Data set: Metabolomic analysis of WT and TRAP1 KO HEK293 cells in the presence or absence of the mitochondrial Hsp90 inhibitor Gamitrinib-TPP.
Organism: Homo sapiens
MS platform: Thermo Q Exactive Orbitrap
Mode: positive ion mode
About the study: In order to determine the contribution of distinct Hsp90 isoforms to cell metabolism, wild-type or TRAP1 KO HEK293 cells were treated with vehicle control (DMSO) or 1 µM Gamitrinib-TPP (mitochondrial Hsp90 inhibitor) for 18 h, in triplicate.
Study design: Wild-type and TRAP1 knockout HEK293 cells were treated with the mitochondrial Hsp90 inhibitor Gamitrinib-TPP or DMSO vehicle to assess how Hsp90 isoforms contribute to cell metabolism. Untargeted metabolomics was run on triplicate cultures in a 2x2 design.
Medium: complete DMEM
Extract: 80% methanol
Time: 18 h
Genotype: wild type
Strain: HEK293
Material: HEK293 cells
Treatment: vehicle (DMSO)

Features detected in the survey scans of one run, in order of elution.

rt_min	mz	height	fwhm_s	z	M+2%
12.39	155.118	7.1e4	37	-	-
12.39	131.162	5.7e4	434	-	-
12.39	320.021	4.7e4	17	-	-
12.39	667.128	4.2e4	15	-	-
12.39	264.039	4.1e4	27	-	-
12.39	661.612	3.9e4	8	-	-
12.39	672.068	3.7e4	10	-	-
12.39	156.102	3.5e4	43	-	-
12.39	212.076	3.5e4	13	-	-
12.39	667.086	3.4e4	8	-	-
12.39	212.128	2.4e4	15	-	-
12.39	137.065	2.3e4	6	-	-
12.41	645.146	2.1e5	11	-	-
12.41	867.132	2.1e5	12	1	-
12.41	249.999	2.0e5	18	-	-
12.41	756.139	8.8e4	7	-	-
12.41	224.073	7.7e4	17	-	-
12.41	676.070	7.0e4	15	1	-
12.41	461.035	6.8e4	15	-	-
12.41	645.105	6.6e4	11	-	-
12.41	465.110	6.4e4	12	-	-
12.41	275.051	6.1e4	17	-	-
12.41	227.060	4.6e4	21	-	-
12.41	472.150	4.4e4	13	-	-
12.41	231.988	4.0e4	16	-	-
12.41	152.022	3.0e4	16	-	-
12.41	878.163	2.9e4	8	-	-
12.41	166.026	2.7e4	15	-	-
12.41	100.050	2.4e4	87	-	-
12.43	340.028	2.5e5	18	1	-
12.43	343.112	1.9e5	11	-	-
12.43	126.022	1.1e5	6	-	-
12.43	263.049	9.2e4	13	-	-
12.43	122.995	9.2e4	12	-	-
12.43	258.109	7.9e4	28	-	-
12.43	185.071	7.5e4	17	-	-
12.43	750.623	7.3e4	8	-	-
12.43	856.180	7.1e4	8	-	-
12.43	133.074	6.1e4	10	-	-
12.43	223.084	5.9e4	18	-	-
12.43	606.144	5.5e4	11	-	-
12.43	325.043	5.4e4	16	-	-
12.43	681.179	4.9e4	8	-	-
12.43	228.196	4.8e4	127	-	-
12.43	172.116	4.7e4	64	-	-
12.43	131.082	4.5e4	411	-	-
12.43	162.112	4.3e4	6	-	-
12.43	343.164	4.1e4	10	-	-
12.43	104.107	3.9e4	12	-	-
12.43	133.061	3.2e4	64	-	-
12.43	207.078	3.1e4	15	-	-
12.43	445.112	2.5e4	6	-	-
12.45	325.102	2.3e5	13	-	-
12.45	257.042	1.1e5	16	-	-
12.45	194.085	9.9e4	16	-	-
12.45	165.006	5.9e4	11	-	-
12.45	186.034	5.7e4	40	-	-
12.45	125.000	5.1e4	17	-	-
12.45	455.075	5.0e4	8	-	-
12.45	152.071	5.0e4	433	-	-
12.45	70.456	4.9e4	10	-	-
12.45	745.147	4.8e4	7	-	-
12.45	767.129	4.1e4	10	-	-
12.45	452.133	3.8e4	12	-	-
12.45	166.107	3.6e4	38	-	-
12.45	259.190	3.3e4	395	-	-
12.45	167.045	3.3e4	12	-	-
12.45	188.128	3.2e4	434	-	-
12.45	367.998	3.2e4	12	-	-
12.45	123.092	2.9e4	34	-	-
12.45	322.017	2.8e4	16	-	-
12.45	756.639	2.5e4	6	-	-
12.47	194.032	2.5e5	13	-	-
12.47	249.054	2.4e5	11	-	-
12.47	483.045	1.9e5	13	-	-
12.47	519.127	1.6e5	16	1	-
12.47	446.064	8.5e4	17	-	-
12.47	123.979	8.2e4	11	-	-
12.47	184.048	8.2e4	13	-	-
12.47	405.068	6.1e4	10	-	-
12.47	650.620	4.4e4	7	-	-
12.47	473.140	4.3e4	7	-	-
12.47	856.140	4.2e4	7	-	-
12.47	124.039	4.1e4	485	-	-
12.47	239.031	3.9e4	13	-	-
12.47	169.080	3.4e4	429	-	-
12.47	307.091	3.3e4	8	-	-
12.47	175.054	3.3e4	18	-	-
12.47	160.043	3.1e4	12	-	-
12.47	308.109	3.0e4	16	-	-
12.47	332.043	2.9e4	11	-	-
12.47	123.100	2.9e4	70	-	-
12.47	348.070	2.9e4	18	-	-
12.49	639.072	2.1e5	10	1	-
12.49	235.092	1.7e5	11	-	-
12.49	657.100	7.4e4	15	-	-
12.49	128.143	5.5e4	440	-	-
12.49	394.193	4.4e4	10	-	-
12.49	271.036	4.1e4	10	-	-
12.49	238.092	3.8e4	26	-	-
12.49	416.117	3.7e4	11	-	-
12.49	126.077	3.6e4	27	-	-
12.49	447.172	3.3e4	10	-	-
12.49	170.118	3.1e4	432	-	-
12.49	491.032	3.0e4	11	-	-
12.49	872.090	2.8e4	6	-	-
12.49	202.123	2.5e4	209	-	-
12.51	850.107	8.4e4	12	-	-
12.51	75.055	3.6e4	68	-	-
12.51	126.128	3.5e4	436	-	-
12.51	172.152	2.6e4	158	-	-
12.51	140.082	2.3e4	184	-	-
12.51	296.098	2.2e4	19	-	-
12.51	113.046	2.0e4	64	-	-
12.53	291.155	1.4e5	11	-	-
12.53	190.107	9.8e4	266	-	-
12.53	324.059	6.2e4	12	-	-
12.53	178.053	6.0e4	17	-	-
12.53	138.066	5.0e4	434	-	-
12.53	373.322	3.2e4	402	-	-
12.53	84.056	2.3e4	402	-	-
12.53	154.061	2.0e4	285	-	-
12.53	171.101	1.9e4	103	-	-
12.53	115.070	1.9e4	6	-	-
12.53	826.189	1.8e4	6	-	-
12.56	615.154	1.4e5	12	1	-
12.56	256.007	7.1e4	10	-	-
12.56	616.045	6.5e4	9	-	-
12.56	661.054	5.6e4	10	-	-
12.56	244.093	3.8e4	10	-	-
12.56	519.179	2.7e4	5	-	-
12.56	168.077	2.2e4	59	-	-
12.56	225.135	2.0e4	87	-	-
12.58	841.106	1.3e5	10	1	-
12.58	128.953	4.5e4	6	-	-
12.58	253.970	3.6e4	10	-	-
12.58	510.027	2.8e4	11	-	-
12.58	111.067	1.8e4	243	-	-
12.58	202.144	1.7e4	389	-	-
12.58	184.108	1.7e4	9	-	-
12.60	422.036	1.7e5	14	1	-
12.60	335.073	1.1e5	11	-	-
12.60	367.117	8.1e4	11	-	-
12.60	250.092	5.2e4	16	-	-
12.60	863.087	4.7e4	9	-	-
12.60	252.144	2.9e4	122	-	-
12.60	182.081	2.7e4	46	-	-
12.60	267.038	2.6e4	8	-	-
12.60	193.143	2.5e4	124	-	-
12.60	408.107	2.3e4	14	-	-
12.60	115.050	2.0e4	91	-	-
12.60	174.087	1.9e4	14	-	-
12.60	159.076	1.9e4	15	-	-
12.60	112.087	1.8e4	9	-	-
12.60	400.244	1.8e4	16	-	-
12.60	222.112	1.8e4	57	-	-
12.62	90.055	2.3e5	392	-	-
12.62	309.129	1.6e5	6	-	-
12.62	450.018	1.5e5	13	-	-
12.62	652.052	1.1e5	9	1	-
12.62	405.009	9.8e4	15	-	-
12.62	129.066	9.1e4	6	-	-
12.62	126.022	7.0e4	5	-	-
12.62	132.066	5.6e4	89	-	-
12.62	184.066	5.4e4	4	-	-
12.62	350.228	4.3e4	8	-	-
12.62	162.112	3.6e4	6	-	-
12.62	646.044	3.2e4	10	-	-
12.62	204.123	2.9e4	99	-	-
12.62	282.118	2.9e4	8	-	-
12.62	472.000	2.5e4	6	-	-
12.62	426.991	2.1e4	9	-	-
12.62	102.066	2.0e4	156	-	-
12.62	146.118	1.9e4	278	-	-
12.62	239.149	1.9e4	236	-	-
12.62	182.032	1.8e4	10	-	-
12.62	106.046	1.7e4	15	-	-
12.62	200.023	1.7e4	12	-	-
12.64	332.002	9.4e4	8	-	-
12.64	499.116	8.9e4	13	1	-
12.64	353.983	8.7e4	8	-	-
12.64	137.046	8.0e4	439	-	-
12.64	330.073	7.2e4	59	-	-
12.64	407.109	5.1e4	11	-	-
12.64	164.930	4.5e4	5	-	-
12.66	247.094	9.9e4	13	-	-
12.66	233.042	7.9e4	13	-	-
12.66	728.047	3.8e4	6	-	-
12.66	379.128	2.3e4	13	-	-
12.68	168.065	1.9e5	10	1	-
12.68	706.065	1.4e5	9	1	-
12.68	394.128	4.1e4	16	-	-
12.68	449.953	2.8e4	10	-	-
12.68	270.070	2.1e4	13	-	-
12.68	293.098	2.0e4	17	-	-
12.70	243.074	1.7e5	16	-	-
12.70	126.055	1.4e5	19	-	-
12.70	551.901	4.7e4	9	-	-
12.70	529.919	4.5e4	9	-	-
12.70	203.183	2.2e4	147	-	-
